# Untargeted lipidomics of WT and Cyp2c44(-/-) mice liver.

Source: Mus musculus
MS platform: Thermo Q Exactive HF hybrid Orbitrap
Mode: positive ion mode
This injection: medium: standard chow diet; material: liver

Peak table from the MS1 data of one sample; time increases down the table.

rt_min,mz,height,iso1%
1.60,431.2271,1.0e6,-
1.62,241.1433,4.6e6,-
1.62,256.1623,1.2e6,-
1.62,311.1255,9.4e5,-
1.63,386.2163,3.7e6,-
1.63,482.2591,3.6e6,-
1.63,342.1901,3.0e6,-
1.63,413.1568,2.1e6,-
1.63,284.1491,2.0e6,-
1.63,540.3014,1.9e6,-
1.63,331.2106,1.8e6,-
1.63,307.1947,1.8e6,-
1.63,235.1327,1.6e6,-
1.63,424.2172,1.6e6,-
1.64,388.2325,8.0e6,22
1.64,466.2641,7.5e6,26
1.64,383.2049,3.6e6,-
1.64,455.2247,3.4e6,27
1.64,371.2058,2.5e6,-
1.64,301.2007,1.2e6,-
1.64,525.2662,1.1e6,-
1.64,435.1984,9.8e5,-
1.64,439.1727,9.7e5,-
1.66,316.2118,8.5e6,18
1.66,299.1852,7.4e6,-
1.66,450.2329,3.8e6,35
1.66,478.2640,3.4e6,-
1.66,248.1854,2.9e6,-
1.66,433.2427,2.2e6,-
1.66,458.2377,2.0e6,-
1.66,484.2744,1.6e6,-
1.66,471.1984,1.4e6,-
1.66,361.2218,1.3e6,-
1.66,485.2729,1.2e6,-
1.66,504.2449,1.1e6,-
1.67,446.2378,5.0e6,-
1.67,432.2225,4.5e6,-
1.67,522.2904,3.4e6,-
1.67,425.2144,3.2e6,-
1.67,309.1691,2.6e6,-
1.67,524.3061,2.4e6,-
1.67,441.2091,2.3e6,-
1.67,365.1948,2.3e6,-
1.67,225.1485,2.3e6,-
1.67,284.1856,2.2e6,-
1.67,228.1594,2.2e6,-
1.67,423.1986,2.1e6,-
1.67,414.2111,2.0e6,-
1.67,468.2804,1.8e6,-
1.67,322.2222,1.7e6,-
1.67,267.0993,1.7e6,-
1.67,321.1677,1.7e6,-
1.67,279.1587,1.6e6,-
1.67,529.2612,1.6e6,-
1.67,452.2857,1.6e6,-
1.67,469.2403,1.5e6,-
1.67,385.1622,1.5e6,-
1.67,345.2272,1.2e6,-
1.67,527.2834,1.2e6,-
1.67,470.2588,1.2e6,-
1.67,479.2243,1.1e6,-
1.67,590.3172,1.1e6,-
1.69,283.1539,7.7e6,15
1.69,267.1590,6.6e6,18
1.69,410.2384,6.1e6,25
1.69,394.2436,5.5e6,21
1.69,356.2061,4.5e6,-
1.69,274.2011,4.0e6,-
1.69,396.2224,3.9e6,-
1.69,508.2752,3.0e6,34
1.69,339.1795,3.0e6,-
1.69,397.2213,2.5e6,-
1.69,415.2321,2.3e6,-
1.69,513.2663,2.3e6,45
1.69,464.2851,2.2e6,-
1.69,353.1950,2.1e6,-
1.69,305.1595,2.1e6,-
1.69,402.3361,2.0e6,-
1.69,423.2370,1.9e6,-
1.69,528.3004,1.9e6,-
1.69,491.2844,1.8e6,-
1.69,497.2348,1.7e6,-
1.69,495.2562,1.5e6,-
1.69,515.2832,1.3e6,-
1.69,435.2583,1.2e6,-
1.69,363.1772,1.1e6,-
1.69,550.2863,9.8e5,-
1.70,416.2274,6.3e6,25
1.70,301.1645,6.0e6,-
1.70,418.2791,4.4e6,20
1.70,490.2643,4.2e6,-
1.70,438.2694,3.8e6,-
1.70,476.2658,3.3e6,43
1.70,441.2465,2.6e6,-
1.70,287.1852,2.5e6,-
1.70,373.1854,1.8e6,-
1.70,442.2423,1.8e6,-
1.70,481.2404,1.7e6,-
1.70,475.2717,1.7e6,-
1.70,207.1378,1.6e6,-
1.70,459.2196,1.5e6,-
1.70,480.2437,1.5e6,-
1.70,421.2220,1.3e6,-
1.70,407.2055,1.2e6,-
1.70,473.2739,1.2e6,-
1.70,461.2562,1.0e6,-
1.70,493.2407,1.0e6,-
1.70,558.2920,9.9e5,-
1.71,213.1483,8.9e6,14
1.71,454.2643,8.8e6,28
1.71,269.1746,7.0e6,16
1.71,289.1645,6.5e6,-
1.71,297.1695,5.6e6,18
1.71,286.2012,4.4e6,-
1.71,369.1888,3.9e6,-
1.71,443.2250,2.7e6,-
1.71,438.2330,2.6e6,-
1.71,526.2854,2.1e6,-
1.71,499.2509,2.0e6,43
1.71,486.2691,1.9e6,-
1.71,488.2489,1.8e6,-
1.71,580.3331,1.8e6,-
1.71,445.2413,1.3e6,-
1.71,539.2825,1.1e6,-
1.71,515.2456,1.1e6,-
1.71,553.2985,1.0e6,-
1.71,384.2012,9.9e5,-
1.73,344.2064,8.8e6,19
1.73,292.2117,3.2e6,-
1.73,427.2303,3.0e6,-
1.73,260.1855,2.7e6,-
1.73,508.3110,2.3e6,-
1.73,564.3378,2.3e6,-
1.73,512.3059,2.0e6,-
1.73,357.2268,2.0e6,-
1.73,501.2675,1.9e6,-
1.73,483.2564,1.8e6,-
1.73,300.2533,1.5e6,-
1.73,431.2462,1.4e6,-
1.73,571.3099,1.2e6,-
1.73,596.3285,1.2e6,-
1.73,541.2992,1.1e6,-
1.73,634.3442,1.1e6,-
1.73,555.2778,9.7e5,-
1.74,452.2486,7.2e6,-
1.74,374.2534,4.6e6,-
1.74,460.2535,3.6e6,-
1.74,417.2479,3.0e6,-
1.74,243.1591,1.8e6,-
1.74,398.2156,1.4e6,-
1.74,405.2479,1.4e6,-
1.74,499.2888,1.2e6,-
1.74,557.2941,1.1e6,-
1.74,343.1152,1.1e6,-
1.74,264.1441,1.0e6,-
1.74,264.1805,9.4e5,-
1.75,364.1962,7.3e6,-
1.75,285.1696,6.7e6,17
1.75,311.1852,4.9e6,-
1.75,328.2116,4.2e6,-
1.75,504.2797,4.0e6,30
1.75,399.2373,2.6e6,-
1.75,246.2427,2.6e6,-
1.75,355.2113,2.5e6,-
1.75,433.2619,2.4e6,-
1.75,345.1907,2.4e6,-
1.75,502.2645,2.2e6,-
1.75,472.2533,2.1e6,-
1.75,428.2271,2.0e6,-
1.75,560.3067,1.7e6,-
1.75,497.2720,1.5e6,-
1.75,511.2504,1.5e6,-
1.75,207.1014,1.4e6,-
1.75,538.2859,1.4e6,-
1.75,465.2495,1.4e6,-
1.75,491.2672,1.1e6,-
1.75,308.2066,1.0e6,-
1.75,481.2784,1.0e6,-
1.75,457.2035,9.8e5,-
1.75,441.1885,9.6e5,-
1.76,404.2640,6.4e6,24
1.76,430.2429,5.3e6,-
1.76,488.2848,4.3e6,27
1.76,329.1957,3.8e6,-
1.76,239.1641,3.3e6,-
1.76,370.2212,2.3e6,-
1.76,293.1743,2.3e6,-
1.76,536.3062,1.7e6,-
1.76,516.2799,1.6e6,-
1.76,523.2914,1.4e6,-
1.76,576.3020,1.3e6,-
1.76,479.2648,1.2e6,-
1.76,569.2939,1.2e6,-
1.76,562.2864,1.0e6,-
1.78,314.1959,4.1e6,-
1.78,446.2742,3.7e6,-
1.78,546.2903,2.0e6,-
1.78,307.1900,1.4e6,-
1.78,574.3219,1.3e6,-
1.78,419.2635,1.2e6,-
1.78,312.1799,1.0e6,-
1.79,385.1832,5.1e6,-
1.79,344.2430,5.0e6,21
1.79,281.1746,4.5e6,-
1.79,363.2012,3.2e6,-
1.79,367.2111,3.1e6,-
1.79,227.1641,2.1e6,-
1.79,216.1594,1.9e6,-
1.79,578.3173,1.7e6,-
1.79,244.1907,1.6e6,-
1.79,456.2578,1.6e6,-
1.79,235.1692,1.6e6,-
1.79,475.2897,1.5e6,-
1.79,298.2012,1.4e6,-
1.79,259.1539,9.7e5,-
1.80,271.1539,8.6e6,15
1.80,434.2744,8.2e6,22
1.80,506.2952,6.4e6,28
1.80,401.1568,4.9e6,-
1.80,462.2691,4.4e6,30
1.80,444.2583,3.2e6,-
1.80,366.2483,2.2e6,-
1.80,568.3332,2.0e6,-
1.82,341.1957,7.0e6,-
1.82,400.2322,4.9e6,-
1.82,359.2063,4.3e6,-
1.82,332.2233,1.9e6,-
1.82,225.1849,1.6e6,-
1.83,304.2117,5.8e6,17
1.83,372.2376,4.5e6,20
1.83,362.2533,3.2e6,-
1.83,518.2950,2.4e6,-
1.83,318.2271,2.3e6,-
1.83,326.1956,1.6e6,-
1.83,412.2316,9.7e5,-
1.85,283.1904,5.1e6,16
1.85,474.2691,4.9e6,-
1.85,314.2325,4.0e6,-
1.85,257.1746,3.1e6,-
1.85,421.2429,3.1e6,-
1.85,363.2375,1.6e6,-
1.85,500.2848,1.3e6,-
1.86,297.2061,3.8e6,-
1.86,458.2742,3.6e6,32
1.86,300.2169,3.5e6,-
1.86,528.2798,2.0e6,-
1.86,428.2630,2.0e6,-
1.86,265.1798,1.3e6,-
1.88,448.2536,9.1e6,27
1.88,494.2955,4.9e6,30
1.88,258.2064,4.4e6,-
1.88,414.2480,3.3e6,27
1.88,385.2216,3.3e6,-
1.88,209.1535,2.8e6,-
1.88,223.1693,2.6e6,-
1.88,493.2826,1.7e6,-
1.88,544.3110,1.4e6,-
1.89,241.1798,4.5e6,-
1.89,403.2323,2.4e6,-
1.89,249.1483,2.2e6,-
1.89,620.3289,1.1e6,-
1.90,325.2010,5.4e6,-
1.90,342.2273,3.5e6,-
1.90,478.3007,3.1e6,-
1.90,339.2166,2.8e6,-
1.90,276.2169,1.8e6,-
1.90,470.2741,1.2e6,-
1.90,600.3209,1.2e6,-
1.90,312.1889,9.8e5,-
1.90,301.1843,9.4e5,-
1.92,476.2849,6.9e6,25
1.92,251.1641,3.4e6,-
1.92,304.2482,2.5e6,-
1.92,552.3372,1.8e6,-
1.92,412.2685,1.7e6,-
1.92,622.3441,1.5e6,-
1.92,429.2475,1.3e6,-
1.92,356.2425,1.2e6,-
1.92,421.2790,1.2e6,-
1.92,447.2773,1.2e6,-
1.93,272.1857,8.2e6,17
1.93,279.0933,5.2e6,-
1.93,577.2809,3.0e6,-
1.93,461.2741,2.7e6,-
1.93,479.2846,1.8e6,-
1.93,290.2325,1.7e6,-
1.93,417.2672,1.6e6,-
1.94,564.3015,3.1e6,30
1.94,403.2688,9.3e5,-
1.96,526.2849,5.7e6,29
1.96,584.3290,1.5e6,-
1.96,398.2529,1.5e6,-
1.96,410.2384,1.3e6,-
1.97,358.2587,6.5e6,-
1.97,341.2323,5.6e6,-
1.97,378.2486,4.5e6,20
1.97,348.2377,2.5e6,-
1.97,348.2186,2.1e6,-
1.97,270.2065,1.7e6,-
1.97,519.3163,1.3e6,-
1.97,401.2361,1.1e6,-
1.99,548.3058,3.0e6,31
1.99,506.2600,2.8e6,-
1.99,370.2583,2.4e6,-
1.99,401.2531,1.6e6,-
2.01,330.2275,6.5e6,18
2.01,490.3003,5.4e6,26
2.01,472.2899,3.0e6,27
2.01,309.2060,2.5e6,-
2.01,530.2953,2.0e6,-
2.01,405.2481,1.6e6,-
2.01,588.3378,1.4e6,-
2.01,514.3001,1.3e6,-
2.01,552.3016,1.3e6,-
2.01,592.3327,1.2e6,-
2.01,420.2942,9.4e5,-
2.02,416.2638,6.6e6,-
2.02,492.2798,6.0e6,-
2.02,386.2533,4.8e6,-
2.02,460.2899,4.5e6,28
2.02,510.2905,4.5e6,33
2.02,343.2117,4.2e6,-
2.02,550.3218,3.6e6,27
2.02,369.2271,3.5e6,-
2.02,532.3110,3.3e6,26
2.02,474.3056,3.3e6,28
2.02,316.2483,3.1e6,-
2.02,534.3266,3.1e6,30
2.02,327.2166,3.0e6,-
2.02,319.2268,3.0e6,-
2.02,388.2690,2.9e6,25
2.02,332.2430,2.8e6,-
2.02,402.2847,2.8e6,29
2.02,548.3422,2.8e6,-
2.02,546.3264,2.7e6,32
2.02,386.2898,2.6e6,-
2.02,430.2792,2.6e6,28
2.02,444.2950,2.6e6,29
2.02,516.3160,2.5e6,-
2.02,566.3176,2.5e6,33
2.02,351.2163,2.5e6,-
2.02,518.3312,2.4e6,-
2.02,458.3106,2.3e6,-
2.02,502.3001,2.3e6,-
2.02,383.2426,2.3e6,-
2.02,387.2376,2.2e6,-
2.02,462.3058,2.2e6,-
2.02,353.2321,2.2e6,-
2.02,562.3221,2.2e6,-
2.02,335.2216,2.1e6,-
2.02,520.3105,2.1e6,-
2.02,443.2631,2.1e6,-
2.02,460.3265,2.1e6,-
2.02,442.2790,2.0e6,-
2.02,606.3483,2.0e6,-
2.02,590.3537,1.9e6,-
2.02,530.3312,1.9e6,-
2.02,385.2583,1.8e6,-
2.02,624.3597,1.8e6,-
2.02,492.3153,1.8e6,-
2.02,476.3210,1.8e6,-
2.02,425.2527,1.8e6,-
2.02,532.3467,1.7e6,-
2.02,448.2901,1.7e6,-
2.02,504.3151,1.7e6,-
2.02,608.3641,1.7e6,-
2.02,620.3646,1.6e6,-
2.02,488.3202,1.6e6,-
2.02,576.3377,1.6e6,-
2.02,560.3428,1.6e6,-
2.02,427.2682,1.6e6,-
2.02,500.3209,1.6e6,-
2.02,445.2791,1.6e6,-
2.02,404.3004,1.6e6,-
2.02,432.2948,1.6e6,-
2.02,486.3051,1.5e6,-
2.02,329.2324,1.5e6,-
2.02,574.3590,1.5e6,-
2.02,604.3328,1.5e6,-
2.02,442.3155,1.5e6,-
2.02,604.3690,1.4e6,-
2.02,446.3106,1.4e6,-
2.02,367.2479,1.4e6,-
2.02,441.2841,1.4e6,-
2.02,592.3693,1.4e6,-
2.02,459.2950,1.4e6,-
2.02,536.3413,1.4e6,-
2.02,406.2795,1.4e6,-
2.02,439.2702,1.3e6,-
2.02,618.3493,1.3e6,-
2.02,355.2481,1.3e6,-
2.02,279.1954,1.3e6,-
2.02,414.2842,1.3e6,-
2.02,602.3533,1.2e6,-
2.02,558.3272,1.2e6,-
2.02,502.3361,1.2e6,-
2.02,516.3513,1.2e6,-
2.02,501.3053,1.2e6,-
2.02,409.2580,1.2e6,-
2.02,636.3593,1.2e6,-
